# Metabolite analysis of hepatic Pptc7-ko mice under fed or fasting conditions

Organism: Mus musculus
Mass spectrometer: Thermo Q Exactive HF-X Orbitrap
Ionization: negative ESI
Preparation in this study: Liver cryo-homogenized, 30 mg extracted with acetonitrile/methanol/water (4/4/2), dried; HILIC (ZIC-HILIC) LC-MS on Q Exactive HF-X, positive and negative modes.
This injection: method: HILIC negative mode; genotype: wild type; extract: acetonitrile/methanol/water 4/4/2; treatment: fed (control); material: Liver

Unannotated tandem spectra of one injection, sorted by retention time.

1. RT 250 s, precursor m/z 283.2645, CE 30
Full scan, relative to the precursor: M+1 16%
283.2646; 1000 / 283.1111; 18

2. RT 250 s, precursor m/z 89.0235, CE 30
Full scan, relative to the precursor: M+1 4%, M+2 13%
89.0235; 1000 / 87.0078; 21
71.0129; 24

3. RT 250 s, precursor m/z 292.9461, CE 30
274.8813; 1000 / 232.9248; 151

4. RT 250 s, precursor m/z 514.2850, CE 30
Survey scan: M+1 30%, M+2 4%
514.2852; 1000 / 513.5250; 7

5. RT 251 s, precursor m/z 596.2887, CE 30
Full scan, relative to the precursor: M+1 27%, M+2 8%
536.2665; 24 / 514.2850; 1000
513.7845; 22

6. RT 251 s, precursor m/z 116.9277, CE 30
116.9276; 1000 / 99.9249; 106
71.0492; 6

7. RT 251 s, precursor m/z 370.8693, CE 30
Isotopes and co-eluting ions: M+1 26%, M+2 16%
370.8690; 1000 / 352.8583; 160
334.8454; 5 / 292.8919; 18
274.8807; 13

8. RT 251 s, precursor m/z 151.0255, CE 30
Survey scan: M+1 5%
151.0255; 1000 / 108.0195; 136

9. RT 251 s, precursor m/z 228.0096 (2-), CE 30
376.0626; 148 / 269.0129; 273
228.0098; 936 / 188.5327; 69
188.0310; 1000 / 79.9565; 504

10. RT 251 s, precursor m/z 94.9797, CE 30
94.9799; 1000 / 79.9564; 220
76.9691; 609

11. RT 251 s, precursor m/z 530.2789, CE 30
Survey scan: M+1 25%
530.2793; 1000 / 512.7838; 27
413.8248; 32 / 300.7438; 24
226.9878; 38 / 199.8276; 24
191.9109; 23 / 122.9749; 263
113.8536; 22 / 106.8875; 19
92.0750; 18 / 84.0537; 17

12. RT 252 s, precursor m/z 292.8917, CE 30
292.8919; 236 / 274.8813; 1000
232.9247; 144
